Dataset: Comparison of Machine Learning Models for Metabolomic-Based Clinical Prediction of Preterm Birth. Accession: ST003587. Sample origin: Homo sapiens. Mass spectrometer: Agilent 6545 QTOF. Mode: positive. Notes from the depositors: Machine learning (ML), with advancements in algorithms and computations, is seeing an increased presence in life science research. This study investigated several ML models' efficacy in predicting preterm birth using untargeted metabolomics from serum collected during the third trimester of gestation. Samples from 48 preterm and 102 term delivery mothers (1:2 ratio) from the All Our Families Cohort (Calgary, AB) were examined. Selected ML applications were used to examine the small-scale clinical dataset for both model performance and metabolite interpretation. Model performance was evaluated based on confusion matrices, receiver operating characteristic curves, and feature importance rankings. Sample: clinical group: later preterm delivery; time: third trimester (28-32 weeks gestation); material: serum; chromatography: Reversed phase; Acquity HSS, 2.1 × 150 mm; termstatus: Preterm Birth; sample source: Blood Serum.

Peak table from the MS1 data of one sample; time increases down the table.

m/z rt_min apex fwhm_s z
177.007 0.67 5.2e2 40 -
157.083 0.72 1.3e3 17 -
74.032 0.75 1.1e3 3 -
74.531 0.75 8.3e2 3 -
126.999 0.75 5.0e2 3 -
128.019 0.75 1.6e3 4 -
105.003 0.75 1.5e3 4 -
82.039 0.75 1.1e3 3 -
87.993 0.75 7.8e2 3 -
88.991 0.75 6.0e2 4 -
68.982 0.76 7.2e2 4 -
309.165 0.76 1.7e3 2 -
133.097 0.76 9.1e2 2 -
116.070 0.76 7.8e2 2 -
295.149 0.76 5.1e2 2 -
156.077 0.77 1.0e3 4 -
170.093 0.78 2.4e3 4 -
169.094 0.78 1.5e3 4 -
310.187 0.78 8.8e2 2 -
272.944 0.79 9.6e2 2 -
204.957 0.79 8.0e2 2 -
288.921 0.79 6.3e2 3 -
220.934 0.79 5.3e2 2 -
608.873 0.79 4.8e2 3 -
189.160 0.80 2.1e3 4 -
378.899 0.81 8.3e2 3 -
212.040 0.81 8.0e2 4 -
259.064 0.81 7.6e2 3 -
287.070 0.81 6.0e2 3 -
327.051 0.82 2.0e3 3 -
974.810 0.82 1.6e3 2 -
668.868 0.82 9.0e2 2 -
804.842 0.82 7.9e2 2 -
177.061 0.82 7.2e2 3 -
600.880 0.82 6.4e2 2 -
310.912 0.82 6.2e2 3 -
906.823 0.82 2.8e3 2 -
446.886 0.82 8.6e2 3 -
736.855 0.82 8.3e2 2 -
164.920 0.82 7.0e2 2 -
872.829 0.82 5.2e2 2 -
214.056 0.82 4.9e2 3 -
448.178 0.83 1.9e3 2 -
364.052 0.83 7.2e2 3 -
221.018 0.84 2.9e3 5 -
484.053 0.84 2.3e3 3 -
198.975 0.84 4.9e2 2 -
420.884 0.84 3.5e3 1 -
488.871 0.84 2.0e3 1 -
556.858 0.84 1.7e3 1 -
260.027 0.84 5.4e2 1 -
352.896 0.85 2.6e3 2 -
410.855 0.85 1.3e3 1 -
284.909 0.85 9.8e2 2 -
232.896 0.85 8.9e2 2 -
412.852 0.85 7.8e2 1 -
552.040 0.85 7.5e2 2 -
342.868 0.85 7.4e2 2 -
274.881 0.85 6.4e2 3 -
406.037 0.85 5.5e2 3 -
208.891 0.86 9.1e2 3 -
400.826 0.86 5.3e2 2 -
402.823 0.86 5.2e2 2 -
206.894 0.86 1.5e3 4 -
673.168 0.86 5.1e2 2 -
553.167 0.87 6.6e2 3 -
391.121 0.87 5.9e2 2 -
264.852 0.87 5.2e2 3 -
397.170 0.88 6.1e2 2 -
137.070 0.90 6.9e2 9 -
249.107 0.90 1.3e3 1 -
156.042 0.90 1.2e3 3 -
219.027 0.90 1.1e3 5 -
152.023 0.90 9.6e2 3 -
60.081 0.90 7.1e2 5 -
299.243 0.90 5.9e2 5 -
981.079 0.90 5.0e2 5 -
383.115 0.91 1.9e3 8 -
189.134 0.91 2.3e3 2 -
76.076 0.91 1.7e3 5 -
333.177 0.91 1.4e3 3 -
256.821 0.92 2.3e3 4 -
314.779 0.92 1.0e3 4 -
258.817 0.92 8.9e2 4 -
96.922 0.92 7.3e2 5 -
312.781 0.92 7.1e2 3 -
430.695 0.92 7.1e2 3 -
432.692 0.92 7.1e2 3 -
80.948 0.92 3.2e3 6 -
154.059 0.92 1.5e3 8 -
374.734 0.92 9.4e2 3 -
372.737 0.92 8.8e2 3 -
316.775 0.92 6.4e2 3 -
488.654 0.92 5.1e2 2 -
196.865 0.93 1.5e3 5 -
254.824 0.93 1.5e3 4 -
198.862 0.93 1.4e3 4 -
230.953 0.93 5.5e2 3 -
160.035 0.93 9.3e2 8 -
82.944 0.93 9.0e2 6 -
320.966 0.93 6.4e2 7 -
214.141 0.95 2.9e3 3 -
396.008 0.95 1.2e3 8 -
261.011 0.95 1.2e3 8 -
164.029 0.95 5.8e2 9 -
378.924 0.95 5.6e2 7 -
455.964 0.95 5.6e2 7 -
318.969 0.95 1.1e3 7 -
176.128 0.95 6.7e2 8 -
453.966 0.95 5.9e2 7 -
102.092 0.96 2.5e3 6 -
302.130 0.96 1.6e3 8 -
134.118 0.96 1.4e3 7 -
276.217 0.96 3.3e3 4 1
143.118 0.96 2.0e3 6 -
215.176 0.96 1.0e3 6 -
123.092 0.96 8.6e2 5 -
162.051 0.96 8.0e2 3 -
395.303 0.96 6.5e2 3 -
376.927 0.96 5.6e2 6 -
138.091 0.96 5.3e2 6 -
246.206 0.96 4.9e2 6 -
203.140 0.97 1.6e3 8 -
180.101 0.97 1.2e3 6 -
270.957 0.97 1.0e3 4 -
234.170 0.97 6.9e2 8 -
398.005 0.97 8.0e2 7 -
208.155 0.97 6.4e2 6 -
446.175 0.97 6.1e2 7 -
172.133 0.97 6.1e2 8 -
204.159 0.97 6.0e2 8 -
154.085 0.97 4.9e2 9 -
175.119 0.98 1.4e3 14 -
169.058 0.98 1.3e3 10 -
191.040 0.98 1.2e3 7 -
328.222 0.98 4.8e2 6 -
236.998 0.98 6.4e2 5 -
231.145 0.98 6.3e2 5 -
241.154 0.99 1.8e3 7 1
218.175 0.99 1.1e3 7 -
389.178 0.99 5.1e2 5 -
227.125 1.00 3.4e3 9 1
102.127 1.00 2.0e3 6 -
224.089 1.00 1.7e3 8 -
306.152 1.00 6.8e2 7 -
249.156 1.00 6.5e2 8 -
186.149 1.00 8.9e2 9 -
170.092 1.01 9.1e2 10 -
172.041 1.01 7.1e2 8 -
138.054 1.01 2.4e3 13 -
100.112 1.01 9.8e2 9 -
231.084 1.02 2.1e3 12 -
156.138 1.02 1.4e3 9 -
128.071 1.02 1.0e3 9 -
291.104 1.02 9.6e2 8 -
208.095 1.02 9.3e2 8 -
174.014 1.02 8.0e2 5 -
269.185 1.02 6.7e2 8 -
169.035 1.02 2.9e3 7 -
213.123 1.02 2.6e3 8 -
182.081 1.02 1.9e3 9 -
263.110 1.02 1.9e3 7 -
214.072 1.02 1.7e3 7 -
216.159 1.02 6.7e2 8 -
126.055 1.02 6.6e2 12 -
199.110 1.03 3.3e3 8 -
198.074 1.03 1.7e3 8 -
120.066 1.03 1.3e3 13 -
216.098 1.03 1.1e3 7 -
190.108 1.03 8.0e2 8 -
291.069 1.03 6.4e2 9 -
176.102 1.03 6.3e2 10 -
217.119 1.03 5.8e2 11 -
72.081 1.03 3.6e3 8 -
202.108 1.03 3.3e3 8 1
127.048 1.03 2.9e3 10 -
186.112 1.03 2.6e3 7 -
208.069 1.03 2.3e3 8 -
188.128 1.03 2.2e3 8 -
147.077 1.03 2.1e3 14 -
205.048 1.03 1.2e3 10 -
220.119 1.03 9.6e2 9 -
240.084 1.03 6.9e2 8 -
142.048 1.03 5.4e2 9 -
174.113 1.03 5.0e2 9 -
261.094 1.03 4.9e2 10 -
204.123 1.03 4.9e2 10 -
150.058 1.04 2.1e3 8 -
148.097 1.04 2.1e3 8 -
141.068 1.04 1.3e3 12 -
212.089 1.04 9.3e2 14 -
262.128 1.04 9.2e2 8 -
229.120 1.04 8.5e2 9 -
136.076 1.04 5.2e2 8 -
219.084 1.04 5.0e2 9 -
233.063 1.04 2.2e3 18 -
260.113 1.04 1.4e3 11 -
152.069 1.04 8.4e2 8 -
232.117 1.04 6.2e2 6 -
146.092 1.04 5.9e2 8 -
159.063 1.05 6.0e2 15 -
172.096 1.05 5.9e2 9 -
160.097 1.06 6.7e2 10 -
158.043 1.06 6.5e2 10 -
140.032 1.06 5.3e2 12 -
70.065 1.06 1.3e3 10 -
170.080 1.07 9.7e2 8 -
213.037 1.07 6.9e2 7 -
129.066 1.07 5.8e2 12 -
133.032 1.07 5.0e2 10 -
134.027 1.07 5.0e2 12 -
294.154 1.08 4.8e2 12 -
195.037 1.08 5.4e2 7 -
152.031 1.09 5.5e2 8 -
104.071 1.09 5.3e2 10 -
133.080 1.09 1.5e3 11 1
90.055 1.09 6.4e2 13 -
184.058 1.09 5.9e2 11 -
86.096 1.11 1.9e3 9 -
175.048 1.11 1.0e3 10 -
154.048 1.13 1.9e3 9 -
90.091 1.14 1.2e3 13 -
202.060 1.14 8.7e2 8 -
98.984 1.14 1.1e3 10 -
229.067 1.16 3.4e3 9 -
131.929 1.16 9.8e2 8 -
153.065 1.16 9.7e2 10 -
218.103 1.17 1.5e3 12 -
215.052 1.17 1.0e3 7 -
182.951 1.17 8.7e2 8 -
164.921 1.17 6.9e2 8 -
224.936 1.17 4.9e2 8 -
156.036 1.17 2.1e3 8 -
223.049 1.18 9.1e2 9 -
194.556 1.18 8.4e2 10 -
188.000 1.18 1.0e3 7 -
112.530 1.19 3.3e3 7 -
146.973 1.19 5.6e2 6 -
103.023 1.20 3.2e3 7 -
209.060 1.20 2.2e3 7 -
215.070 1.20 2.0e3 4 -
104.040 1.20 1.3e3 7 -
238.013 1.21 2.3e3 7 1
120.014 1.21 1.0e3 7 -
81.010 1.21 9.5e2 7 -
213.109 1.21 6.1e2 5 -
321.017 1.21 6.1e2 7 -
158.045 1.22 2.7e3 4 -
94.504 1.22 2.3e3 6 -
85.498 1.22 9.3e2 6 -
119.126 1.22 5.1e2 4 -
113.963 1.22 3.4e3 6 -
75.010 1.22 1.2e3 6 -
94.018 1.22 6.6e2 7 -
193.997 1.22 6.3e2 6 -
191.972 1.22 5.0e2 4 -
136.048 1.23 2.2e3 3 -
192.980 1.23 2.6e3 4 -
66.004 1.23 1.9e3 6 -
191.052 1.23 1.1e3 5 -
286.044 1.23 6.7e2 5 -
70.013 1.23 5.9e2 3 -
132.987 1.23 5.4e2 2 -
137.019 1.23 4.8e2 4 -
214.142 1.24 7.0e2 7 -
205.047 1.24 6.2e2 2 -
149.046 1.25 1.5e3 4 -
196.042 1.25 1.2e3 8 -
224.089 1.25 1.2e3 9 -
313.080 1.25 1.1e3 9 -
208.069 1.25 9.7e2 5 -
204.159 1.25 9.0e2 9 -
111.020 1.25 5.4e2 7 -
160.133 1.25 3.2e3 4 -
299.029 1.25 1.5e3 6 -
167.091 1.25 1.3e3 4 -
391.076 1.25 9.9e2 6 -
315.001 1.25 5.9e2 6 -
170.081 1.25 4.9e2 3 -
284.169 1.26 3.0e3 2 -
302.120 1.26 1.7e3 3 -
159.028 1.26 1.5e3 9 -
152.031 1.26 1.2e3 5 -
134.118 1.26 1.1e3 3 -
232.087 1.26 9.6e2 7 -
351.276 1.26 9.5e2 3 -
293.170 1.26 7.6e2 2 -
84.044 1.26 7.5e2 4 -
116.106 1.26 6.8e2 5 -
185.165 1.26 6.4e2 6 -
170.117 1.26 6.4e2 5 -
139.050 1.26 5.9e2 4 -
217.126 1.26 5.0e2 3 -
216.097 1.27 3.3e3 3 -
186.112 1.27 3.0e3 4 -
395.302 1.27 2.6e3 3 1
148.097 1.27 2.1e3 3 -
218.107 1.27 1.8e3 3 -
128.070 1.27 1.5e3 4 -
348.164 1.27 1.2e3 2 -
260.112 1.27 1.1e3 3 -
143.117 1.27 9.1e2 3 -
267.058 1.27 9.1e2 3 -
234.169 1.27 8.5e2 3 -
312.110 1.27 8.4e2 3 -
149.080 1.27 7.4e2 5 -
84.081 1.27 6.9e2 4 -
259.129 1.27 6.7e2 3 -
146.092 1.27 6.4e2 4 -
337.062 1.27 6.0e2 2 -
187.109 1.27 5.9e2 5 -
227.139 1.27 5.9e2 4 -
103.054 1.27 4.9e2 2 -
102.091 1.27 3.7e3 4 -
215.175 1.27 3.2e3 4 -
344.133 1.27 2.3e3 3 1
153.065 1.27 2.2e3 5 -
104.053 1.27 2.2e3 3 -
190.107 1.27 2.1e3 4 -
311.195 1.27 2.1e3 4 1
293.243 1.27 2.0e3 3 1
184.096 1.27 2.0e3 6 -
204.063 1.27 1.8e3 4 1
176.091 1.27 1.7e3 3 -
217.068 1.27 1.5e3 13 -
203.139 1.27 1.3e3 4 -
125.071 1.27 1.2e3 5 -
172.132 1.27 1.2e3 6 -
244.127 1.27 1.1e3 4 -
439.328 1.27 1.1e3 3 -
219.096 1.27 1.1e3 3 -
191.018 1.27 9.9e2 3 -
328.222 1.27 9.7e2 5 -
172.096 1.27 8.7e2 4 -
266.158 1.27 8.7e2 3 -
318.118 1.27 8.6e2 2 -
200.101 1.27 8.6e2 4 -
184.057 1.27 8.4e2 7 -
153.040 1.27 8.3e2 4 -
190.053 1.27 8.1e2 4 -
146.118 1.27 8.0e2 4 -
110.059 1.27 7.4e2 6 -
323.027 1.27 7.0e2 6 -
357.164 1.27 6.8e2 2 -
172.169 1.27 6.7e2 4 -
100.075 1.27 6.6e2 7 -
126.066 1.27 6.4e2 4 -
299.195 1.27 6.3e2 4 -
234.098 1.27 5.8e2 4 -
226.107 1.27 5.7e2 4 -
227.175 1.27 5.7e2 4 -
232.153 1.27 5.7e2 4 -
326.122 1.27 5.4e2 3 -
322.186 1.27 5.4e2 2 -
56.049 1.27 5.4e2 5 -
201.123 1.27 5.3e2 4 -
227.103 1.27 5.2e2 3 -
186.149 1.28 2.9e3 6 1
198.112 1.28 2.7e3 5 -
218.174 1.28 2.3e3 4 1
180.101 1.28 2.1e3 5 -
241.154 1.28 1.4e3 8 -
166.085 1.28 1.3e3 4 -
232.117 1.28 1.2e3 4 -
138.091 1.28 1.2e3 5 -
200.164 1.28 1.2e3 5 -
216.123 1.28 1.1e3 4 -
156.101 1.28 1.1e3 4 -
247.078 1.28 1.0e3 8 -
337.146 1.28 9.0e2 8 -
214.108 1.28 8.5e2 4 -
230.113 1.28 8.1e2 4 -
316.136 1.28 7.6e2 7 -
196.095 1.28 6.7e2 6 -
210.111 1.28 6.2e2 17 -
405.025 1.28 6.2e2 3 -
260.043 1.28 4.9e2 5 -
160.107 1.28 1.6e3 6 -
236.999 1.28 1.5e3 5 -
198.148 1.28 1.1e3 5 -
124.086 1.28 7.9e2 4 -
318.079 1.28 7.4e2 4 -
200.127 1.28 5.7e2 5 -
276.143 1.29 2.9e3 5 1
243.083 1.29 8.4e2 11 -
142.122 1.29 5.9e2 5 -
130.526 1.29 5.4e2 7 -
139.075 1.29 5.2e2 6 -
150.018 1.29 1.8e3 7 -
233.099 1.29 8.8e2 8 -
214.126 1.29 8.0e2 4 -
176.549 1.29 7.9e2 7 -
204.123 1.29 6.0e2 8 -
114.055 1.29 5.0e2 2 -
170.092 1.29 4.9e2 7 -
162.017 1.30 7.5e2 8 -
284.098 1.30 7.0e2 9 -
219.084 1.30 6.0e2 7 -
172.040 1.30 9.6e2 7 -
295.157 1.30 8.2e2 6 -
